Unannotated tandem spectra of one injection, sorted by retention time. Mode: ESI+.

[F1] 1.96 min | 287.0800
strong (>30%): 177.0319
medium (5-30%): 205.0046 227.0130 269.2208 270.2588
weak (<5%): 225.0517 231.1863 242.0798 242.9868 245.0005 246.2429

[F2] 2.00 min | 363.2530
strong (>30%): 246.9973
medium (5-30%): 148.9012 204.9666 265.1397 321.9251 345.1128 346.1431
weak (<5%): 248.2966 303.2979 346.9925

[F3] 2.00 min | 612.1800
strong (>30%): 221.0841 285.0102 355.0698 356.0699 357.0674
medium (5-30%): 149.0447 222.0843 223.0804 239.0943 281.0511 283.0500 286.0099 287.0063 299.0619 301.0594 346.9753 402.9819 417.0343 420.9971
weak (<5%): 267.0000 300.0583 415.0353

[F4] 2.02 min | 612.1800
strong (>30%): 355.0132 356.0299 357.0078
medium (5-30%): 221.0165 373.2410 579.1804 595.2579
weak (<5%): 223.0300 268.9498 372.0578 417.2003 594.4322

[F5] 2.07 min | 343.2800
strong (>30%): 231.1420 240.2284 243.0227 298.1059 325.3277
medium (5-30%): 118.9338 167.1673 177.1789 206.9897 229.1670 267.1322 283.0321 286.9790 298.9601 301.3069 302.0986 302.8692 314.9751 326.2922 327.1054
weak (<5%): 255.1332 262.8268

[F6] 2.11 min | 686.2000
strong (>30%): 429.0051 430.1195 431.0391
medium (5-30%): 341.0246 342.9767 355.0307 356.1245 357.0232 371.0086 668.2299
weak (<5%): 267.0130 432.0468 446.9584 664.0522

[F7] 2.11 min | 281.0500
strong (>30%): 281.0511
medium (5-30%): 221.1396
weak (<5%): 98.9118 100.9985 104.9922 179.0925 215.7648

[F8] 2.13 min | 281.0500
strong (>30%): 263.1824
medium (5-30%): 105.0383 151.0825 185.0418 205.1617 207.1165 209.1388 221.2045 223.1418 235.1541 240.0334 245.1568 253.2416
weak (<5%): 123.1162 155.1924 179.1287 181.1889 197.1237 206.1939 210.2238 236.2660 237.0866

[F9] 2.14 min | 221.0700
strong (>30%): 221.0731
medium (5-30%): 137.0820 162.0059 175.9850
weak (<5%): 118.9837 119.9950 132.9908 133.9742 156.9896 157.9747 159.0062 159.9902 161.0297 161.0820 177.0493 179.0415 179.0924 179.9788 180.0164 193.9953

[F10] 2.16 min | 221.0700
strong (>30%): 161.0531 162.0199 175.9963 179.9800 203.2150
medium (5-30%): 109.1145 121.1180 151.1081 159.9292 163.0677 165.0367 175.0602 179.1372
weak (<5%): 123.0128 158.0988 159.0715 176.9487

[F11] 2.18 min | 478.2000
strong (>30%): 415.2785 433.2578 461.1872
medium (5-30%): 297.1341 371.1425 397.2891 445.1630 460.0000
weak (<5%): 369.2149 370.2044 436.8039 458.9430 462.2886

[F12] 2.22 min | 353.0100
strong (>30%): 193.2023 334.3544 335.2456 336.0246
medium (5-30%): 97.1073 101.0688 109.1400 111.1002 123.0261 137.1033 151.1197 256.1894 261.2961 265.1271 285.1538 289.2179 290.2902 293.0863 294.1878 308.1810 312.2075 317.3075

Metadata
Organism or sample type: Mus musculus
MS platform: LTQ Orbitrap Velos
Preparation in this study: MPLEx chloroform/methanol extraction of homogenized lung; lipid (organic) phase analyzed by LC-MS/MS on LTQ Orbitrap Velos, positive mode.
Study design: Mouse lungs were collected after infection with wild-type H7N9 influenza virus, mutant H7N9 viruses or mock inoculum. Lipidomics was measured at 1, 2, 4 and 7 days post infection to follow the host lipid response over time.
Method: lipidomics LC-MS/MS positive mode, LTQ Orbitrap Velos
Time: 7 days
Material: lung
Project: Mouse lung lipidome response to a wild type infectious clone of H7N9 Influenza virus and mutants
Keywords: omics, lipidomics, H7N9
